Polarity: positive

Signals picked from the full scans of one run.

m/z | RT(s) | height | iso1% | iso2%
282.652 | 388 | 3.9e3 | - | -
273.667 | 388 | 3.7e3 | - | -
645.281 | 388 | 3.6e3 | 44 | -
290.639 | 388 | 3.2e3 | 42 | -
435.221 | 388 | 3.0e3 | - | -
623.298 | 389 | 1.4e4 | 25 | -
525.301 | 389 | 1.2e4 | 9 | -
562.243 | 389 | 6.8e3 | 27 | -
177.957 | 389 | 4.4e3 | - | -
475.412 | 389 | 4.3e3 | - | -
457.271 | 389 | 4.2e3 | 57 | -
331.128 | 389 | 4.2e3 | - | -
539.240 | 389 | 3.6e3 | 31 | -
628.288 | 389 | 3.5e3 | - | -
420.285 | 389 | 3.4e3 | - | -
247.630 | 389 | 3.4e3 | - | -
510.290 | 389 | 3.3e3 | 49 | -
997.587 | 389 | 3.1e3 | 67 | -
491.311 | 389 | 3.0e3 | 76 | -
810.597 | 389 | 2.7e3 | 44 | -
533.841 | 389 | 2.7e3 | - | -
518.775 | 389 | 2.6e3 | - | -
508.286 | 389 | 2.4e3 | - | -
433.201 | 389 | 2.0e4 | 17 | -
521.329 | 389 | 9.6e3 | 48 | -
266.284 | 389 | 9.3e3 | 21 | -
284.330 | 389 | 8.4e3 | - | -
456.220 | 389 | 6.7e3 | - | -
500.304 | 389 | 5.4e3 | - | -
474.227 | 389 | 5.0e3 | - | -
257.598 | 389 | 4.2e3 | - | -
479.302 | 389 | 4.1e3 | 52 | -
417.236 | 389 | 3.9e3 | - | -
583.302 | 389 | 2.9e3 | 51 | -
506.283 | 389 | 7.8e3 | - | -
482.585 | 389 | 7.7e3 | - | -
621.281 | 389 | 3.1e3 | - | -
269.664 | 389 | 3.1e3 | - | -
566.313 | 390 | 8.4e3 | 28 | -
302.633 | 390 | 4.3e3 | - | -
783.571 | 390 | 2.4e3 | - | -
372.345 | 390 | 1.5e4 | 20 | -
389.265 | 390 | 9.0e3 | 21 | -
480.566 | 390 | 6.2e3 | - | -
426.837 | 390 | 9.3e3 | - | -
564.298 | 390 | 8.8e3 | 22 | -
427.843 | 390 | 4.4e3 | - | -
301.623 | 390 | 4.1e3 | 30 | -
367.284 | 390 | 3.0e3 | - | -
198.940 | 391 | 1.0e4 | - | -
321.212 | 391 | 9.2e3 | - | -
101.951 | 391 | 7.5e3 | - | -
280.099 | 391 | 7.0e3 | - | -
77.038 | 391 | 2.9e3 | - | -
476.370 | 391 | 3.9e3 | 42 | -
548.373 | 391 | 3.4e3 | 31 | -
82.014 | 391 | 2.6e3 | - | -
603.538 | 391 | 2.4e3 | - | -
572.371 | 392 | 7.7e3 | 27 | -
273.914 | 392 | 2.8e3 | - | -
305.662 | 392 | 2.3e3 | 38 | -
300.991 | 392 | 6.8e3 | 19 | 15
363.318 | 393 | 4.6e3 | 25 | -
355.282 | 393 | 2.4e3 | - | -
399.176 | 393 | 6.9e3 | - | -
301.140 | 393 | 6.5e3 | - | -
151.035 | 393 | 4.5e3 | - | -
239.966 | 394 | 8.3e3 | - | -
259.153 | 394 | 3.0e3 | - | -
218.151 | 394 | 2.6e3 | - | -
169.045 | 394 | 3.4e3 | - | -
371.102 | 394 | 3.2e3 | - | -
355.068 | 394 | 3.1e3 | - | -
790.556 | 394 | 3.1e3 | - | -
255.945 | 394 | 1.1e4 | - | -
472.359 | 394 | 2.5e3 | - | -
257.975 | 394 | 2.3e3 | - | -
217.104 | 395 | 5.1e3 | - | -
510.354 | 395 | 1.1e4 | 23 | -
216.951 | 395 | 2.6e3 | - | -
231.907 | 395 | 3.7e3 | - | -
229.142 | 395 | 3.2e3 | - | -
428.334 | 396 | 2.6e3 | - | -
256.954 | 396 | 2.6e3 | - | -
184.002 | 396 | 7.9e3 | - | -
125.083 | 396 | 3.4e3 | - | -
82.014 | 396 | 2.9e3 | - | -
370.354 | 396 | 2.6e3 | - | -
466.326 | 397 | 8.8e3 | 23 | -
824.536 | 397 | 3.2e3 | - | -
556.395 | 397 | 6.1e3 | 28 | -
486.295 | 398 | 7.4e3 | 24 | -
502.261 | 398 | 5.4e3 | 21 | -
459.218 | 398 | 4.6e3 | - | -
445.338 | 398 | 3.4e3 | - | -
255.945 | 398 | 1.1e4 | - | -
251.632 | 398 | 6.9e3 | - | -
592.329 | 398 | 3.2e3 | 28 | -
478.326 | 398 | 2.4e3 | - | -
273.663 | 398 | 1.3e4 | 30 | -
530.357 | 398 | 6.4e3 | 24 | -
326.378 | 398 | 5.1e3 | - | -
272.656 | 398 | 2.4e3 | - | -
506.359 | 399 | 1.1e4 | 22 | -
780.510 | 399 | 5.9e3 | 41 | -
632.322 | 399 | 3.1e3 | 31 | -
293.662 | 399 | 1.2e4 | 33 | -
570.353 | 399 | 6.7e3 | 30 | -
468.309 | 399 | 1.0e4 | 22 | -
360.361 | 399 | 8.2e3 | 18 | -
736.481 | 400 | 7.7e3 | 40 | 9
440.412 | 400 | 2.7e3 | 39 | -
358.367 | 400 | 2.1e4 | 19 | -
341.266 | 400 | 3.5e3 | - | -
297.240 | 401 | 3.9e3 | - | -
343.285 | 401 | 2.9e3 | - | -
594.305 | 401 | 3.7e3 | 27 | -
275.158 | 401 | 2.9e3 | - | -
274.653 | 401 | 1.1e4 | - | -
766.529 | 401 | 4.6e3 | 40 | -
280.157 | 402 | 2.9e3 | - | -
368.352 | 402 | 8.7e3 | - | -
692.458 | 402 | 7.1e3 | 36 | -
722.504 | 402 | 6.6e3 | 38 | -
389.221 | 403 | 3.4e3 | - | -
366.320 | 403 | 2.8e3 | - | -
345.196 | 403 | 2.8e3 | - | -
350.325 | 403 | 1.4e4 | 21 | -
369.350 | 403 | 9.7e3 | - | -
343.224 | 403 | 7.5e3 | - | -
151.096 | 403 | 6.6e3 | - | -
394.349 | 403 | 4.8e3 | 24 | -
311.277 | 403 | 3.2e3 | - | -
603.539 | 403 | 2.8e3 | - | -
466.328 | 403 | 2.6e3 | 24 | -
267.250 | 403 | 2.5e3 | - | -
217.101 | 403 | 5.2e3 | - | -
228.233 | 404 | 1.0e4 | - | -
678.479 | 404 | 8.6e3 | 35 | 10
440.373 | 404 | 4.3e3 | 28 | -
648.430 | 404 | 5.8e3 | 35 | 11
452.313 | 404 | 1.2e4 | 21 | -
648.435 | 404 | 6.0e3 | 34 | 10
725.558 | 404 | 2.7e3 | - | -
634.453 | 405 | 1.1e4 | 32 | 8
239.966 | 405 | 7.4e3 | - | -
229.142 | 405 | 3.6e3 | - | -
478.388 | 405 | 3.5e3 | 33 | -
370.354 | 405 | 2.7e3 | - | -
542.440 | 406 | 3.9e3 | 36 | -
590.425 | 406 | 1.2e4 | 29 | 7
604.405 | 406 | 5.4e3 | 34 | -
595.383 | 406 | 2.7e3 | 34 | -
471.328 | 406 | 2.5e3 | - | -
185.115 | 407 | 4.3e3 | - | -
437.191 | 407 | 2.9e3 | - | -
229.139 | 407 | 3.9e3 | - | -
546.400 | 407 | 1.1e4 | 27 | -
217.104 | 407 | 5.9e3 | - | -
337.104 | 407 | 3.5e3 | 19 | -
677.341 | 408 | 6.3e3 | 34 | 18
551.357 | 408 | 3.1e3 | 30 | -
490.328 | 408 | 1.6e4 | 25 | 6
394.269 | 408 | 1.2e4 | 27 | 7
534.391 | 408 | 7.8e3 | 25 | -
536.370 | 408 | 5.2e3 | - | -
560.381 | 408 | 4.5e3 | 27 | -
372.282 | 408 | 3.2e3 | - | -
507.327 | 409 | 4.6e3 | 31 | -
395.272 | 409 | 2.9e3 | 28 | -
502.374 | 409 | 6.9e3 | 27 | -
226.157 | 409 | 3.1e3 | - | -
231.910 | 409 | 2.9e3 | - | -
82.017 | 409 | 2.8e3 | - | -
644.378 | 409 | 2.7e3 | - | -
463.302 | 409 | 5.2e3 | - | -
273.914 | 410 | 3.9e3 | - | -
458.348 | 410 | 3.7e3 | 30 | -
125.083 | 410 | 4.1e3 | - | -
375.249 | 410 | 6.2e3 | 17 | -
419.276 | 410 | 6.1e3 | 25 | -
437.197 | 411 | 3.1e3 | - | -
399.250 | 411 | 5.0e3 | - | -
400.269 | 411 | 2.9e3 | - | -
377.265 | 411 | 2.3e3 | - | -
125.086 | 412 | 4.3e3 | - | -
516.354 | 412 | 4.0e3 | - | -
496.375 | 412 | 5.5e3 | - | -
346.269 | 412 | 4.1e3 | - | -
472.399 | 412 | 2.7e3 | 32 | -
324.289 | 412 | 3.7e3 | 24 | -
413.271 | 413 | 4.1e3 | - | -
194.153 | 413 | 1.0e4 | - | -
482.325 | 413 | 1.7e4 | 21 | -
341.303 | 413 | 1.1e4 | 20 | -
504.305 | 413 | 3.1e3 | - | -
783.564 | 413 | 2.6e3 | - | -
387.205 | 413 | 2.5e3 | - | -
285.241 | 414 | 4.7e3 | 17 | -
391.282 | 414 | 6.2e3 | 32 | -
466.329 | 414 | 4.1e3 | 29 | -
512.326 | 414 | 3.3e3 | 30 | -
330.243 | 414 | 2.3e3 | - | -
428.854 | 414 | 9.9e3 | - | -
429.860 | 414 | 6.3e3 | - | -
546.354 | 415 | 1.4e4 | 24 | 5
104.106 | 415 | 1.5e4 | 5 | -
281.662 | 415 | 1.1e4 | 29 | -
608.324 | 415 | 3.9e3 | - | -
810.590 | 415 | 3.6e3 | - | -
231.907 | 415 | 2.5e3 | - | -
472.366 | 416 | 2.5e3 | - | -
217.104 | 417 | 6.1e3 | - | -
476.370 | 417 | 4.7e3 | 25 | -
115.962 | 417 | 5.3e3 | - | -
273.914 | 417 | 4.3e3 | - | -
437.197 | 418 | 3.0e3 | - | -
167.986 | 418 | 2.5e3 | - | -
297.240 | 418 | 3.9e3 | 18 | -
309.204 | 419 | 9.6e3 | 17 | -
450.291 | 419 | 3.5e3 | - | -
229.142 | 419 | 3.5e3 | - | -
688.517 | 419 | 3.0e3 | 37 | -
504.344 | 419 | 2.9e3 | 30 | -
746.577 | 419 | 2.6e3 | - | -
312.361 | 419 | 5.4e3 | 27 | -
478.327 | 419 | 4.7e3 | - | -
688.527 | 419 | 3.0e3 | 37 | -
229.139 | 419 | 4.1e3 | - | -
306.174 | 419 | 2.6e3 | - | -
400.378 | 420 | 9.1e3 | 25 | -
644.494 | 420 | 4.1e3 | 30 | -
628.382 | 420 | 3.2e3 | 31 | -
413.271 | 420 | 4.8e3 | - | -
362.236 | 420 | 4.1e3 | - | -
298.045 | 421 | 1.8e4 | - | -
188.919 | 421 | 1.0e4 | - | -
280.100 | 421 | 7.9e3 | - | -
338.344 | 421 | 7.2e3 | - | -
101.950 | 421 | 6.9e3 | - | -
231.911 | 421 | 6.8e3 | - | -
151.035 | 421 | 5.6e3 | - | -
316.932 | 421 | 4.3e3 | - | -
387.206 | 421 | 1.8e4 | - | -
441.187 | 421 | 6.1e3 | - | -
171.102 | 421 | 4.6e3 | - | -
448.292 | 421 | 4.5e3 | - | -
191.616 | 421 | 4.3e3 | 35 | -
180.110 | 421 | 2.5e3 | - | -
404.195 | 421 | 2.4e3 | - | -
600.467 | 421 | 5.4e3 | - | -
475.280 | 421 | 5.4e3 | - | -
403.232 | 421 | 2.5e3 | - | -
550.386 | 421 | 2.5e3 | - | -
588.256 | 422 | 3.9e3 | - | -
538.243 | 422 | 9.2e3 | 28 | 43
566.276 | 422 | 7.8e3 | 31 | -
269.643 | 422 | 7.7e3 | - | -
310.311 | 422 | 5.5e3 | - | -
583.263 | 422 | 2.9e3 | - | -
472.359 | 422 | 2.8e3 | 40 | -
549.249 | 422 | 2.5e3 | - | -
477.228 | 422 | 1.3e4 | - | -
261.137 | 422 | 9.9e3 | - | -
501.298 | 422 | 5.8e3 | 48 | -
461.264 | 422 | 5.6e3 | 26 | 23
518.253 | 422 | 4.3e3 | - | -
273.163 | 422 | 3.3e3 | - | -
302.614 | 422 | 2.8e3 | - | -
500.245 | 422 | 2.5e3 | - | -
290.140 | 422 | 2.5e3 | - | -
385.291 | 422 | 6.4e3 | - | -
556.444 | 423 | 6.0e3 | 25 | -
541.295 | 423 | 3.2e3 | 54 | -
514.332 | 423 | 3.1e3 | 66 | -
258.130 | 423 | 3.0e3 | - | -
522.321 | 423 | 2.0e4 | 50 | -
471.332 | 423 | 2.5e3 | - | -
177.956 | 423 | 2.4e3 | - | -
631.329 | 423 | 1.5e4 | 24 | -
625.312 | 423 | 1.4e4 | - | -
282.669 | 423 | 1.1e4 | - | -
614.337 | 423 | 7.7e3 | 29 | -
646.279 | 423 | 7.1e3 | 63 | 35
370.366 | 423 | 3.9e3 | - | -
283.175 | 423 | 3.2e3 | - | -
324.639 | 423 | 2.7e3 | - | -
805.025 | 423 | 2.4e3 | 88 | -
571.305 | 423 | 2.4e3 | 51 | -
323.638 | 424 | 1.6e4 | 36 | -
530.378 | 424 | 9.7e3 | 21 | -
592.345 | 424 | 9.5e3 | 40 | 19
626.302 | 424 | 7.8e3 | 24 | 31
526.023 | 424 | 7.5e3 | - | -
291.169 | 424 | 7.2e3 | - | -
332.626 | 424 | 7.0e3 | - | -
554.332 | 424 | 6.4e3 | 60 | -
552.330 | 424 | 6.0e3 | 53 | -
294.186 | 424 | 5.9e3 | 46 | -
311.162 | 424 | 5.6e3 | 38 | -
535.357 | 424 | 5.1e3 | 84 | -
291.646 | 424 | 3.5e3 | 45 | -
273.674 | 424 | 3.4e3 | - | -
283.657 | 424 | 2.9e3 | - | -
299.653 | 424 | 2.7e3 | - | -
312.159 | 424 | 2.5e3 | - | -
693.292 | 424 | 2.5e3 | - | -
585.828 | 424 | 2.5e3 | - | -
512.418 | 424 | 6.9e3 | 25 | -
184.072 | 424 | 6.3e3 | - | -
315.650 | 424 | 6.2e3 | 39 | -
303.192 | 424 | 5.2e3 | 42 | -
630.304 | 424 | 5.1e3 | - | -
735.416 | 424 | 1.4e4 | 34 | 10
512.413 | 424 | 7.3e3 | 24 | -
221.120 | 424 | 5.1e3 | - | -
105.109 | 424 | 4.3e3 | - | -
482.802 | 424 | 2.5e3 | - | -
471.327 | 425 | 2.5e3 | - | -
400.304 | 425 | 2.5e3 | - | -
217.104 | 425 | 4.9e3 | - | -
376.319 | 425 | 2.6e3 | - | -
468.389 | 425 | 7.1e3 | 24 | -
473.345 | 426 | 4.3e3 | - | -
273.917 | 426 | 3.7e3 | - | -
362.237 | 426 | 2.9e3 | - | -
291.163 | 427 | 6.2e3 | - | -
413.302 | 427 | 6.2e3 | - | -
429.320 | 427 | 5.9e3 | 22 | -
225.911 | 427 | 5.8e3 | - | -
371.766 | 427 | 4.8e3 | - | -
407.337 | 427 | 3.1e3 | - | -
400.270 | 427 | 3.0e3 | - | -
442.389 | 427 | 1.1e4 | 25 | -
309.136 | 427 | 5.5e3 | 21 | -
235.206 | 427 | 5.3e3 | 20 | -
412.777 | 427 | 4.9e3 | - | -
184.003 | 427 | 4.8e3 | - | -
424.363 | 427 | 3.6e3 | - | -
332.187 | 427 | 3.0e3 | - | -
232.890 | 427 | 2.8e3 | - | -
399.330 | 427 | 2.6e3 | - | -
744.564 | 427 | 2.3e3 | - | -
363.311 | 427 | 4.0e3 | - | -
471.334 | 427 | 2.7e3 | - | -
341.265 | 428 | 7.2e3 | - | -
603.533 | 428 | 3.7e3 | - | -
359.240 | 428 | 2.3e3 | - | -
508.340 | 428 | 1.1e4 | 24 | -
297.239 | 428 | 4.4e3 | 17 | -
133.063 | 428 | 3.9e3 | - | -
354.283 | 428 | 3.0e3 | - | -
472.366 | 428 | 3.3e3 | - | -
367.194 | 429 | 2.0e4 | 18 | -
441.236 | 429 | 1.7e4 | 22 | 8
425.477 | 429 | 1.2e4 | - | -
422.258 | 429 | 5.0e3 | 55 | -
293.224 | 429 | 4.9e3 | 24 | -
312.241 | 429 | 4.7e3 | - | -
571.188 | 429 | 3.9e3 | - | -
213.129 | 429 | 2.9e3 | - | -
555.219 | 429 | 2.8e3 | - | -
385.752 | 429 | 2.7e3 | - | -
184.111 | 429 | 1.0e4 | 23 | -
504.226 | 429 | 6.4e3 | 27 | -
471.257 | 429 | 5.8e3 | - | -
294.670 | 429 | 5.7e3 | 40 | -
459.205 | 429 | 3.6e3 | - | -
504.344 | 429 | 3.4e3 | - | -
204.624 | 429 | 2.3e3 | - | -
413.220 | 429 | 1.7e4 | 22 | -
237.219 | 429 | 9.8e3 | 17 | -
329.268 | 429 | 9.8e3 | 21 | -
572.370 | 429 | 6.9e3 | 27 | -
134.117 | 429 | 6.3e3 | - | -
351.251 | 429 | 4.0e3 | - | -
219.210 | 429 | 3.9e3 | - | -
570.470 | 429 | 3.1e3 | 31 | -
430.209 | 429 | 2.9e3 | - | -
334.204 | 429 | 2.4e3 | - | -
397.240 | 429 | 2.3e3 | - | -
746.590 | 430 | 3.3e3 | - | -
450.312 | 430 | 4.5e3 | 22 | -
124.958 | 430 | 2.7e3 | - | -
125.082 | 431 | 5.0e3 | - | -
273.914 | 431 | 3.5e3 | - | -
746.576 | 431 | 3.3e3 | - | -
140.996 | 431 | 1.1e4 | - | -
379.283 | 431 | 1.1e4 | 23 | -
217.101 | 431 | 5.7e3 | - | -
209.119 | 431 | 4.1e3 | 35 | -
229.142 | 431 | 3.7e3 | - | -
472.359 | 431 | 3.1e3 | - | -
266.935 | 431 | 2.3e3 | - | -
409.291 | 431 | 3.0e3 | - | -
471.328 | 431 | 2.8e3 | - | -
166.107 | 431 | 2.6e3 | - | -
548.297 | 432 | 2.9e3 | - | -
485.113 | 432 | 2.4e3 | - | -
526.313 | 432 | 9.7e3 | 26 | -
